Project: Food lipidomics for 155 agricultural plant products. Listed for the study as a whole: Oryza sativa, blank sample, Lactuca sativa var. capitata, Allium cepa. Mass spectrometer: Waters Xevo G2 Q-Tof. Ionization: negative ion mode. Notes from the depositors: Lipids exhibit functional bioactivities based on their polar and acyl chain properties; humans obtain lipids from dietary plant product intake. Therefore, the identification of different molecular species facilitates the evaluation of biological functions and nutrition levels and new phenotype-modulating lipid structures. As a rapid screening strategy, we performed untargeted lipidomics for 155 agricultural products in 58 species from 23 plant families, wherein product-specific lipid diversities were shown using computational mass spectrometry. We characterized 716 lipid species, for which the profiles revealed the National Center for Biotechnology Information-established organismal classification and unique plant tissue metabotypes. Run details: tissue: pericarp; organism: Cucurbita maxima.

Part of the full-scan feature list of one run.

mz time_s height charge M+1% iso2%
146.9366 89 1.9e2 - - -
322.7167 89 4.5e2 - - -
669.4577 90 6.1e2 - - -
221.8471 90 3.4e2 - - -
109.0398 90 7.4e2 - - -
666.0717 90 2.8e2 - - -
178.9757 90 2.2e2 - - -
143.8633 91 4.0e2 - - -
322.7100 91 6.2e2 - - -
561.3111 91 2.0e2 - - -
318.7186 91 2.0e2 - - -
182.9188 91 5.3e2 - - -
197.8109 91 6.3e2 - - -
219.8431 91 3.8e2 - - -
106.0346 91 3.2e2 - - -
136.8650 91 2.6e2 - - -
549.2937 92 6.2e2 - - -
168.8877 92 4.0e2 - - -
670.4558 92 2.5e2 - - -
324.7120 92 3.5e2 - - -
142.8837 92 2.7e2 - - -
134.8670 92 4.9e2 - - -
671.4663 92 3.9e2 - - -
576.3054 92 2.6e2 - - -
182.8373 92 2.4e2 - - -
141.8671 93 5.0e2 - - -
125.0364 93 3.0e2 - - -
199.8065 93 2.4e2 - - -
162.8411 93 7.3e2 - - -
564.3363 93 3.6e2 1 40 -
189.8584 93 6.5e2 - - -
261.8944 93 2.1e2 - - -
257.8181 94 3.2e2 - - -
322.7163 94 3.3e2 - - -
691.4418 94 2.8e2 - - -
666.0638 94 4.4e2 - - -
221.8445 94 3.7e2 - - -
219.8474 95 6.6e2 - - -
182.9233 95 3.4e2 - - -
189.8631 95 4.6e2 - - -
134.8637 96 5.0e2 - - -
197.8055 96 2.0e2 - - -
199.8039 96 2.4e2 - - -
666.0539 97 6.6e2 - - -
189.8590 97 4.0e2 - - -
210.9482 97 7.4e2 - - -
143.8687 97 3.3e2 - - -
324.7131 98 2.3e2 - - -
221.8445 98 5.5e2 - - -
132.8670 98 4.3e2 - - -
214.8784 98 2.0e2 - - -
671.4604 98 4.4e2 - - -
141.8731 98 3.4e2 - - -
106.0410 98 2.9e2 - - -
164.8320 98 2.5e2 - - -
134.8653 98 5.4e2 - - -
693.4502 99 2.2e2 - - -
174.9599 99 2.6e2 - - -
142.8815 99 2.7e2 - - -
485.2823 99 2.4e2 - - -
322.7132 99 5.1e2 - - -
178.9791 100 3.0e2 - - -
210.9439 100 2.7e2 - - -
197.8074 100 5.0e2 - - -
168.8869 100 4.3e2 - - -
298.9961 100 1.9e2 - - -
564.3332 100 6.1e2 - - -
180.9220 100 3.2e2 - - -
476.2810 101 5.4e2 1 35 -
144.8825 101 3.6e2 - - -
666.0605 101 2.4e2 - - -
671.4807 101 1.9e2 - - -
164.8344 101 3.7e2 - - -
106.0425 101 2.5e2 - - -
565.3391 101 5.2e2 - - -
322.7128 101 2.8e2 - - -
109.0437 102 4.7e2 - - -
144.8852 102 2.2e2 - - -
141.8683 102 5.9e2 - - -
195.8107 102 2.6e2 - - -
693.4633 102 2.1e2 - - -
199.8020 102 3.7e2 - - -
121.0366 102 2.5e2 - - -
123.0562 102 1.9e2 - - -
320.7232 102 1.9e2 - - -
164.8387 103 2.6e2 - - -
564.3396 103 5.9e2 - - -
162.8331 103 5.4e2 - - -
189.8564 103 4.9e2 - - -
210.9506 103 6.0e2 - - -
324.7167 103 3.3e2 - - -
671.4645 103 3.0e2 - - -
106.0363 103 2.1e2 - - -
256.9527 103 2.0e2 - - -
142.8858 104 2.6e2 - - -
252.9978 104 2.6e2 - - -
320.7152 104 3.1e2 - - -
669.4500 105 6.7e2 - - -
339.2022 105 5.8e2 - - -
322.7168 105 3.0e2 - - -
120.0550 105 2.0e2 - - -
562.3309 105 5.6e2 - - -
180.9242 105 3.6e2 - - -
219.8448 106 4.2e2 - - -
132.8680 106 5.1e2 - - -
187.8653 107 5.9e2 - - -
597.3060 107 4.1e2 - - -
341.0485 108 2.2e2 - - -
515.3149 108 4.4e2 - - -
174.9621 108 3.7e2 - - -
691.4310 108 2.1e2 - - -
146.9367 109 2.6e2 - - -
189.8586 110 4.4e2 - - -
699.3821 110 4.1e2 - - -
168.8843 110 2.6e2 - - -
164.8379 110 4.2e2 - - -
197.8061 110 7.0e2 - - -
132.8705 110 4.4e2 - - -
670.4603 111 3.2e2 - - -
671.4648 111 2.7e2 - - -
711.2023 111 2.4e2 - - -
697.4828 111 1.9e2 - - -
210.9480 112 3.0e2 - - -
195.8149 112 4.3e2 - - -
257.8219 112 3.6e2 - - -
137.0052 112 2.9e2 - - -
693.4492 112 2.1e2 - - -
144.8834 112 5.5e2 - - -
121.0402 112 4.3e2 - - -
174.9576 112 2.3e2 - - -
180.9154 112 2.3e2 - - -
669.4482 112 6.7e2 - - -
561.3270 112 6.6e2 - - -
480.3069 112 4.6e2 - - -
182.9248 112 2.2e2 - - -
320.7146 113 3.7e2 - - -
168.8902 113 2.4e2 - - -
195.8077 113 2.7e2 - - -
592.2968 114 2.3e2 - - -
905.5720 114 5.8e2 - - -
123.0574 115 2.9e2 - - -
552.2053 115 2.5e2 - - -
221.8403 115 3.4e2 - - -
322.7129 115 3.2e2 - - -
142.8822 115 2.7e2 - - -
530.3007 115 2.2e2 - - -
671.4749 116 3.6e2 - - -
691.4273 116 3.4e2 - - -
214.8793 116 3.0e2 - - -
182.8370 116 2.0e2 - - -
109.0407 116 6.4e2 - - -
144.8815 117 3.6e2 - - -
130.0422 117 2.8e2 - - -
210.9488 117 6.2e2 - - -
160.8465 117 4.2e2 - - -
106.0429 117 3.1e2 - - -
141.8659 118 4.5e2 - - -
143.8658 118 3.5e2 - - -
541.3317 118 3.3e2 - - -
478.2907 118 3.5e2 - - -
132.8698 118 2.5e2 - - -
671.4506 118 4.8e2 - - -
299.0022 118 3.1e2 - - -
189.8575 119 5.6e2 - - -
134.8650 119 4.0e2 - - -
693.4554 119 2.9e2 - - -
695.4667 119 2.6e2 - - -
670.4561 119 2.6e2 - - -
184.9538 119 2.2e2 - - -
142.8821 119 2.2e2 - - -
322.7199 119 5.7e2 - - -
137.0111 119 2.1e2 - - -
261.8936 120 2.5e2 - - -
671.4791 120 2.1e2 - - -
566.3466 120 6.6e2 - - -
480.3049 120 2.9e2 - - -
195.8126 121 3.8e2 - - -
221.8419 121 3.3e2 - - -
479.2985 121 1.9e2 - - -
320.7154 122 4.7e2 - - -
566.3550 122 3.3e2 - - -
219.8463 122 6.5e2 - - -
164.8387 122 3.9e2 - - -
143.8691 122 4.0e2 - - -
199.8053 122 3.3e2 - - -
210.9488 122 2.6e2 - - -
324.7141 122 1.9e2 - - -
197.8136 123 4.1e2 - - -
252.9939 123 3.1e2 - - -
134.8692 123 6.6e2 - - -
669.4547 123 6.3e2 - - -
182.9206 123 4.3e2 - - -
691.4182 123 2.1e2 - - -
195.8124 124 4.8e2 - - -
136.8692 124 3.2e2 - - -
671.4691 124 3.9e2 - - -
210.9528 124 2.5e2 - - -
197.8010 124 1.9e2 - - -
658.2261 124 4.0e2 - - -
174.9611 124 2.7e2 - - -
197.8100 125 6.3e2 - - -
143.8669 125 3.7e2 - - -
146.9426 125 3.3e2 - - -
540.3216 125 1.9e2 - - -
693.4497 125 3.4e2 - - -
137.0063 125 2.4e2 - - -
182.8389 125 2.1e2 - - -
691.4496 125 2.0e2 - - -
657.2247 125 7.1e2 - - -
164.8403 125 4.3e2 - - -
136.0502 125 3.2e2 - - -
322.7193 126 3.7e2 - - -
144.8840 126 2.7e2 - - -
132.8699 126 2.6e2 - - -
134.8661 126 2.6e2 - - -
670.4590 126 2.5e2 - - -
318.7232 126 2.4e2 - - -
141.8715 126 3.7e2 - - -
255.2303 126 2.1e2 - - -
219.8474 126 6.9e2 - - -
182.9252 127 2.6e2 - - -
210.9476 127 2.4e2 - - -
106.0429 127 5.3e2 - - -
141.8687 127 3.9e2 - - -
261.8979 127 2.1e2 - - -
627.3702 128 4.1e2 - - -
180.9217 128 2.5e2 - - -
662.3395 129 6.4e2 - - -
678.3768 129 4.4e2 - - -
109.0411 130 7.2e2 - - -
1175.7505 130 3.1e2 - - -
551.3581 130 3.6e2 - - -
627.3600 131 4.0e2 - - -
174.9567 131 2.6e2 - - -
182.8367 131 2.4e2 - - -
691.4339 132 3.9e2 - - -
670.4663 132 2.6e2 - - -
106.0424 132 1.9e2 - - -
401.0917 132 2.0e2 - - -
485.2859 132 2.0e2 - - -
601.3516 133 3.2e2 - - -
189.8569 133 2.4e2 - - -
692.4385 133 2.0e2 - - -
132.8687 133 5.0e2 - - -
263.8929 133 2.1e2 - - -
662.3283 133 3.3e2 - - -
123.0558 133 2.5e2 - - -
142.8814 134 2.9e2 - - -
106.0444 134 2.4e2 - - -
320.7189 134 2.2e2 - - -
164.8425 135 5.8e2 - - -
180.9227 135 2.4e2 - - -
221.8419 135 4.4e2 - - -
144.8859 135 2.1e2 - - -
322.7183 135 4.2e2 - - -
107.0254 135 2.1e2 - - -
693.4501 136 3.9e2 - - -
670.4635 136 4.5e2 - - -
263.8852 136 2.8e2 - - -
320.7135 136 3.3e2 - - -
693.4628 137 5.1e2 - - -
221.8507 137 2.4e2 - - -
142.8835 137 2.4e2 - - -
123.0548 137 6.2e2 - - -
199.8069 137 2.8e2 - - -
189.8595 137 4.6e2 - - -
691.4294 137 4.6e2 - - -
199.8020 138 2.2e2 - - -
591.2633 138 4.2e2 - - -
694.4468 138 2.0e2 - - -
697.4752 138 1.8e2 - - -
134.8671 139 2.8e2 - - -
210.9477 139 2.2e2 - - -
592.2713 139 2.1e2 - - -
691.4393 139 4.4e2 - - -
132.8684 139 3.1e2 - - -
221.8452 139 5.6e2 - - -
164.8381 139 3.0e2 - - -
144.8799 139 3.2e2 - - -
174.9580 139 2.5e2 - - -
475.3309 140 2.5e2 - - -
142.8805 140 2.6e2 - - -
102.9494 140 2.5e2 - - -
219.8469 141 6.2e2 - - -
143.8658 141 4.4e2 - - -
197.8149 141 2.9e2 - - -
255.8212 142 3.8e2 - - -
189.8580 142 5.6e2 - - -
423.1501 142 4.8e2 - - -
195.8101 142 4.4e2 - - -
123.0588 142 3.8e2 - - -
697.4831 142 2.0e2 - - -
134.8682 142 2.0e2 - - -
141.8690 142 4.9e2 - - -
144.8827 143 2.3e2 - - -
320.7194 143 7.3e2 - - -
143.8677 143 3.8e2 - - -
670.4525 144 4.3e2 - - -
124.0551 144 2.2e2 - - -
695.4675 144 3.4e2 - - -
635.3905 144 4.2e2 - - -
132.8689 144 3.7e2 - - -
109.0441 144 5.0e2 - - -
144.8777 144 2.8e2 - - -
182.9207 144 2.7e2 - - -
106.0395 144 2.2e2 - - -
691.4396 145 3.3e2 - - -
210.9479 145 2.1e2 - - -
465.2999 145 7.2e2 - - -
221.8485 145 3.3e2 - - -
142.8794 145 2.1e2 - - -
146.9380 146 3.0e2 - - -
142.8840 146 1.9e2 - - -
221.8404 146 3.3e2 - - -
187.8689 146 2.9e2 - - -
320.7199 146 3.4e2 - - -
693.4556 147 4.6e2 - - -
691.4313 147 4.7e2 1 46 -
695.4719 147 3.8e2 - - -
261.8919 148 2.0e2 - - -
197.8087 148 7.4e2 - - -
134.0383 148 2.9e2 - - -
137.0351 148 2.6e2 - - -
144.8851 149 2.1e2 - - -
141.8728 149 5.3e2 - - -
189.8575 149 4.7e2 - - -
645.4303 149 3.0e2 - - -
219.8443 150 4.6e2 - - -
134.8597 150 3.0e2 - - -
465.3018 150 2.4e2 - - -
174.9588 150 3.5e2 - - -
123.0575 150 2.7e2 - - -
635.3835 150 2.4e2 - - -
210.9496 150 2.2e2 - - -
746.4539 150 5.1e2 - - -
137.0062 151 2.5e2 - - -
122.0372 152 2.2e2 - - -
671.4686 152 6.1e2 - - -
164.8378 152 4.7e2 - - -
142.8825 152 4.0e2 - - -
691.4422 152 5.3e2 - - -
320.7185 152 4.5e2 - - -
635.3968 152 3.7e2 - - -
645.4149 152 4.6e2 - - -
106.0393 152 3.3e2 - - -
253.2194 152 3.3e2 - - -
671.4532 153 5.8e2 - - -
130.0401 153 2.1e2 - - -
182.9233 153 2.0e2 - - -
195.8107 154 6.2e2 - - -
692.4338 154 2.6e2 - - -
144.8852 154 2.6e2 - - -
195.8156 154 5.5e2 - - -
252.9954 154 4.6e2 - - -
224.9009 154 2.4e2 - - -
767.4312 154 2.3e2 - - -
219.8464 155 6.7e2 - - -
694.4557 155 2.8e2 - - -
257.8190 155 2.7e2 - - -
169.8757 155 2.0e2 - - -
141.8670 155 2.0e2 - - -
182.8396 155 2.7e2 - - -
760.2682 155 2.2e2 - - -
182.9191 155 1.9e2 - - -
324.7133 155 5.1e2 - - -
670.4609 155 4.2e2 - - -
671.4606 156 4.2e2 - - -
134.8690 156 1.9e2 - - -
141.8698 156 3.2e2 - - -
692.4450 156 2.9e2 - - -
144.8816 156 5.5e2 - - -
670.4470 156 3.9e2 - - -
143.8673 156 2.7e2 - - -
219.8441 157 6.5e2 - - -
768.4557 157 3.6e2 - - -
696.4733 157 1.9e2 - - -
187.8635 157 6.3e2 - - -
137.0107 157 2.4e2 - - -
132.8679 158 3.3e2 - - -
784.4898 158 2.4e2 - - -
168.8872 158 3.8e2 - - -
142.8824 159 2.9e2 - - -
692.4532 159 2.6e2 - - -
322.7127 159 3.3e2 - - -
257.8192 159 2.8e2 - - -
169.8826 159 2.6e2 - - -
697.4806 159 2.0e2 - - -
693.4510 160 5.7e2 - - -
760.2592 160 2.2e2 - - -
164.8333 160 2.1e2 - - -
221.8415 160 4.1e2 - - -
645.4191 161 5.4e2 - - -
189.8527 161 4.2e2 - - -
762.2495 161 5.2e2 - - -
968.5649 161 3.1e2 - - -
113.0012 161 2.0e2 - - -
646.4105 162 2.8e2 - - -
695.4671 162 4.5e2 - - -
1003.5483 162 2.3e2 - - -
670.4585 162 3.9e2 - - -
